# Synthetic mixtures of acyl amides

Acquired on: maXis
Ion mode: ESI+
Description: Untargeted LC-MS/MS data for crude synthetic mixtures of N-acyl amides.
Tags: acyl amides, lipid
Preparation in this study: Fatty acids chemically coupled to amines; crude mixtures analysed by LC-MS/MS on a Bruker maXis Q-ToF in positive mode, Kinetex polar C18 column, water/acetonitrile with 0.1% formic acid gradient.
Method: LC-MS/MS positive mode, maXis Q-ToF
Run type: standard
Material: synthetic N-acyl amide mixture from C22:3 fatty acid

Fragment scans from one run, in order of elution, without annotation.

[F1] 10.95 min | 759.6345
123.041 29
181.083 21
197.076 14
237.109 28
323.150 15
393.237 12
428.279 13
697.649 16
757.610 33
759.635 999

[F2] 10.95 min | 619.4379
123.041 35
181.083 31
209.077 22
307.155 21
329.156 28
540.004 27
617.401 26
617.469 29
617.549 23
619.438 999

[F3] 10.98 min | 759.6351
123.043 33
137.059 20
197.080 20
718.595 37
719.590 27
720.593 15
756.560 21
757.510 24
757.615 41
759.636 999

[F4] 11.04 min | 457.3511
123.042 73
165.053 31
179.066 31
181.085 38
195.099 29
209.080 34
237.112 31
267.122 38
455.333 29
457.353 999

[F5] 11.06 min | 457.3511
123.043 44
137.058 42
151.074 23
181.086 26
193.090 19
197.080 30
267.118 20
269.135 25
455.341 17
457.351 999

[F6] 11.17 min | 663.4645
123.041 35
181.082 28
209.083 30
237.109 27
267.120 25
295.151 25
307.152 28
331.224 38
661.457 42
663.466 999

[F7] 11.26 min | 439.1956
123.041 999
137.056 576
181.083 745
197.076 556
209.078 576
223.094 657
251.127 537
265.104 618
267.120 879
437.233 797

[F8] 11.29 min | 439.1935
123.040 999
177.087 347
179.072 338
193.082 381
209.080 585
221.115 404
237.112 351
251.127 465
267.120 508
437.218 634

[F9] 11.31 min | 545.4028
123.043 34
137.058 24
181.084 21
197.080 36
209.078 33
255.118 24
543.269 21
543.386 23
543.439 24
545.402 999

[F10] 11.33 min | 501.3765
123.041 51
195.097 28
197.078 15
209.080 21
223.095 19
237.111 29
251.130 14
255.118 15
499.366 14
501.376 999

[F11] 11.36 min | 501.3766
123.041 53
181.085 25
195.098 23
209.080 19
237.111 41
239.090 19
255.119 31
271.115 17
499.359 19
501.377 999

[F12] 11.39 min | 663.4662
137.059 17
209.078 23
237.111 19
255.128 17
295.153 18
323.142 23
661.327 17
661.422 20
661.540 25
663.465 999

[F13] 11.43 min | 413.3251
121.062 52
123.041 58
137.054 35
209.081 33
223.096 30
237.109 30
251.090 27
255.121 40
411.198 33
413.325 999

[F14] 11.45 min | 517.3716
123.041 24
137.060 18
181.084 30
195.101 15
197.079 22
211.095 19
237.110 23
515.355 41
515.447 36
517.371 999

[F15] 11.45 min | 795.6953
402.371 28
420.384 40
429.381 30
475.386 41
757.624 426
758.626 242
759.631 63
792.654 18
793.600 168
795.696 999

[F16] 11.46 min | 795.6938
402.372 34
420.387 50
429.380 47
475.388 45
757.622 455
758.625 260
759.631 88
792.648 25
793.600 176
795.695 999

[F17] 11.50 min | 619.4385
123.041 35
137.055 13
153.051 12
181.084 17
209.080 18
311.156 12
617.358 14
617.431 21
617.492 13
619.438 999

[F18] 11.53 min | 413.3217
123.042 62
137.058 27
163.073 26
183.063 27
197.077 47
209.081 70
221.113 37
223.095 36
237.108 26
413.322 999

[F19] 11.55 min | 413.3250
123.041 113
137.058 25
179.068 27
181.084 49
209.078 33
223.096 36
255.118 34
267.121 29
283.113 25
413.323 999

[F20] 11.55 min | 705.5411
123.040 63
137.057 83
197.082 81
249.110 49
255.121 55
371.257 511
372.257 140
702.626 53
703.587 48
705.541 999

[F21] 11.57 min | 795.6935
402.374 35
420.383 35
429.385 29
430.373 19
475.387 50
757.625 79
758.624 54
759.631 19
793.598 51
795.694 999

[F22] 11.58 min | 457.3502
123.043 36
137.058 22
181.082 30
195.102 20
197.078 37
209.076 27
211.098 19
225.077 19
267.122 23
457.350 999

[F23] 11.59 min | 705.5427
123.043 50
137.058 79
209.081 70
255.120 50
267.122 54
329.160 55
371.254 349
372.265 117
703.357 53
705.545 999

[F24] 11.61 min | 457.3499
123.041 42
137.057 37
183.066 14
193.086 19
197.080 37
209.081 18
237.109 19
238.117 14
295.154 17
457.350 999

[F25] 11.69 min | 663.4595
277.144 30
383.140 35
439.203 71
495.264 328
496.269 117
551.326 250
552.326 93
607.389 121
608.391 41
663.464 999

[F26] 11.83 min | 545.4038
123.041 28
125.021 19
137.056 19
197.083 19
209.078 24
235.130 19
255.120 16
543.317 14
543.418 35
545.402 999

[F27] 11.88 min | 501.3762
123.041 41
179.109 16
181.086 27
195.098 16
197.074 16
235.132 21
237.110 23
311.143 20
499.363 29
501.376 999

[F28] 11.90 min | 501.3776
123.041 50
137.059 20
164.083 15
181.086 22
193.087 15
237.106 24
369.182 15
499.284 17
499.358 20
501.377 999

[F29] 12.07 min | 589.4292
123.041 45
137.059 29
195.100 26
197.079 38
311.149 24
325.164 24
329.155 24
587.424 22
587.474 24
589.428 999

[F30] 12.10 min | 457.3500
123.041 45
137.056 21
179.068 26
181.082 33
183.062 21
209.080 31
237.112 22
255.123 33
455.264 20
457.350 999
